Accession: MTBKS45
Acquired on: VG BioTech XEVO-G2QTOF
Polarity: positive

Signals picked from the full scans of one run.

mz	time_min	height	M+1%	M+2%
207.138	3.56	5.9e3	-	-
209.153	3.56	1.6e3	20	-
189.127	3.56	8.4e2	-	-
233.082	3.56	1.0e3	-	-
432.258	3.56	7.7e2	37	-
387.200	3.56	7.1e2	-	-
208.141	3.56	1.1e3	-	-
163.112	3.57	6.6e2	-	-
355.122	3.63	7.4e2	-	-
207.066	3.64	4.7e3	19	2
354.119	3.64	4.2e3	-	-
160.076	3.64	2.5e3	-	-
186.960	3.64	6.6e2	-	-
353.171	3.65	7.6e2	23	-
235.182	3.68	4.9e4	-	-
209.155	3.68	1.7e3	-	-
236.185	3.68	8.7e3	10	1
218.104	3.70	8.5e2	-	-
172.098	3.71	2.7e3	13	-
443.299	3.75	8.4e2	-	-
361.090	3.77	7.8e2	-	-
340.161	3.78	6.4e2	-	-
186.957	3.81	9.0e2	-	-
189.129	3.85	7.3e2	-	-
207.139	3.85	1.6e3	15	-
310.142	3.86	7.9e2	35	-
799.342	3.86	7.7e2	44	-
111.020	3.91	8.4e2	-	-
110.020	3.95	9.2e2	-	-
208.143	4.00	6.9e2	-	-
225.149	4.00	2.4e3	-	-
189.128	4.00	9.5e2	14	-
207.139	4.01	4.1e3	-	-
160.076	4.01	2.5e3	-	-
165.128	4.01	1.7e3	-	-
399.123	4.01	1.7e3	24	-
237.070	4.01	2.8e3	-	-
130.065	4.01	9.7e2	-	-
111.020	4.05	8.6e2	-	-
110.020	4.14	9.0e2	-	-
111.020	4.16	9.0e2	-	-
186.957	4.19	9.9e2	-	-
112.019	4.20	6.5e2	-	-
379.043	4.24	2.3e3	15	14
341.086	4.24	1.8e3	18	-
323.077	4.24	1.2e3	23	-
735.089	4.24	7.4e2	-	-
225.077	4.25	3.3e3	-	-
1075.169	4.25	7.9e2	-	-
358.113	4.25	7.8e2	27	-
207.066	4.25	5.0e4	14	2
175.040	4.25	3.3e3	-	-
517.135	4.25	7.3e2	-	-
182.191	4.26	8.1e3	-	-
325.056	4.26	1.1e3	-	-
517.143	4.26	7.2e2	-	-
647.125	4.26	3.9e3	-	-
209.073	4.26	9.7e2	-	-
340.079	4.26	4.1e3	-	-
183.194	4.26	1.1e3	-	-
648.128	4.27	1.4e3	-	-
469.183	4.29	1.9e3	23	-
239.091	4.29	1.0e3	18	-
335.160	4.31	1.7e3	-	-
341.084	4.31	1.0e3	14	-
353.171	4.31	1.8e3	-	-
379.042	4.32	2.4e3	-	-
341.089	4.33	1.1e3	-	-
358.113	4.33	2.2e3	17	-
435.024	4.33	9.8e2	44	15
517.134	4.33	7.5e2	-	-
339.072	4.33	6.8e2	-	-
325.056	4.33	1.2e3	-	-
648.122	4.34	8.8e2	-	-
648.127	4.35	8.1e2	-	-
186.957	4.36	6.6e2	-	-
114.037	4.42	7.4e2	10	-
178.036	4.43	1.3e3	15	-
217.107	4.43	9.0e2	-	-
207.138	4.46	9.7e2	-	-
191.144	4.47	1.1e3	21	-
186.959	4.48	6.5e2	-	-
110.020	4.49	1.0e3	-	-
237.111	4.49	7.5e2	-	-
111.020	4.62	1.1e3	-	-
237.112	4.62	7.8e2	-	-
186.956	4.63	9.2e2	-	-
209.154	4.63	7.5e2	-	-
191.143	4.64	1.0e3	-	-
186.958	4.67	7.7e2	-	-
575.175	4.69	2.6e3	42	-
222.099	4.69	7.0e2	-	-
192.066	4.70	8.1e2	13	-
575.169	4.72	6.4e2	-	-
130.966	4.79	6.7e2	-	-
793.325	4.94	7.5e2	-	-
369.118	4.94	2.0e3	-	-
809.328	4.94	7.3e2	50	-
207.065	4.94	6.9e2	-	-
186.956	4.97	9.2e2	12	-
130.968	5.00	7.0e2	-	-
457.206	5.04	8.0e2	23	-
439.195	5.04	8.9e2	-	-
191.143	5.05	1.3e3	-	-
112.018	5.07	6.5e2	-	-
619.277	5.11	2.3e3	38	-
573.269	5.11	7.5e2	39	-
635.272	5.11	8.4e2	29	-
620.287	5.11	6.6e2	-	-
171.146	5.16	6.7e2	-	-
112.018	5.29	6.6e2	-	-
236.114	5.31	1.7e3	24	-
161.095	5.46	9.6e2	-	-
179.106	5.46	9.2e2	-	-
544.205	5.47	7.0e2	36	-
543.204	5.48	2.1e3	31	-
525.195	5.48	1.9e3	-	-
191.143	5.48	1.9e3	17	-
112.019	5.55	7.2e2	-	-
110.020	5.62	1.3e3	-	-
112.018	5.80	8.0e2	-	-
112.018	5.87	7.1e2	-	-
158.961	6.24	3.3e3	-	-
112.017	6.26	9.6e2	-	-
186.956	6.58	1.4e3	-	-
130.966	6.60	9.0e2	-	-
199.989	6.88	6.5e2	-	-
182.984	6.99	6.5e2	17	-
228.195	7.05	7.7e2	-	-
228.199	7.07	7.2e2	-	-
141.958	7.07	7.7e2	-	-
228.195	7.08	6.6e2	24	-
214.090	7.33	1.5e3	-	-
182.986	7.64	6.6e2	-	-
186.956	7.66	1.4e3	-	-
149.023	7.75	7.0e2	-	-
177.057	7.77	7.0e2	-	-
177.054	7.77	8.8e2	-	-
149.023	7.78	8.1e2	-	-
182.985	8.06	6.9e2	-	-
130.967	8.08	6.6e2	-	-
184.986	8.15	6.7e2	-	-
110.020	8.38	2.2e3	-	-
182.986	8.41	6.8e2	-	-
186.957	8.45	1.1e3	13	-
219.176	8.68	1.6e3	-	-
186.957	8.71	1.0e3	-	-
111.521	8.86	8.9e2	-	-
186.955	8.87	8.5e2	-	-
139.988	8.90	6.5e2	-	-
186.956	8.97	1.0e3	-	-
184.986	8.99	8.8e2	-	-
354.287	9.00	1.1e3	-	-
141.958	9.02	6.6e2	-	-
184.986	9.07	8.4e2	-	-
184.986	9.21	9.0e2	-	-
184.986	9.29	8.0e2	-	-
111.521	9.38	6.7e2	-	-
184.986	9.43	9.7e2	-	-
200.202	9.44	1.9e3	22	-
184.986	9.50	1.0e3	-	-
184.987	9.50	8.0e2	-	-
184.986	9.68	1.0e3	-	-
204.140	9.80	1.2e3	-	-
139.989	9.86	6.8e2	-	-
139.988	9.91	6.6e2	-	-
184.986	9.96	1.2e3	6	-
184.986	10.04	1.3e3	9	40
113.017	10.11	6.5e2	-	-
111.521	10.15	1.2e3	-	-
259.191	10.24	1.0e3	-	-
182.962	10.24	6.8e2	-	-
223.988	10.30	7.6e2	-	-
195.993	10.42	7.0e2	-	-
317.117	10.42	7.4e2	-	-
279.160	10.43	9.8e2	-	-
149.024	10.43	3.8e3	-	-
205.086	10.43	8.1e2	-	-
111.522	10.45	9.1e2	-	-
195.992	10.45	6.5e2	-	-
186.982	10.46	7.5e2	-	-
195.994	10.47	7.6e2	-	-
139.988	10.54	9.5e2	-	-
186.981	10.55	7.5e2	-	-
195.994	10.57	7.4e2	-	-
223.988	10.61	1.1e3	-	-
184.986	10.62	1.6e3	11	-
112.519	10.63	7.1e2	-	-
111.020	10.64	8.3e3	-	-
186.982	10.64	8.7e2	-	-
112.018	10.65	3.6e3	-	-
195.994	10.66	7.2e2	-	-
182.963	10.67	1.2e3	-	-
223.989	10.68	1.6e3	16	-
111.521	10.68	1.3e3	-	-
639.278	10.89	9.9e2	45	-
570.598	10.90	9.5e2	43	-
692.620	10.90	8.1e2	39	-
639.284	10.90	7.3e2	-	-
199.171	10.91	2.0e3	-	-
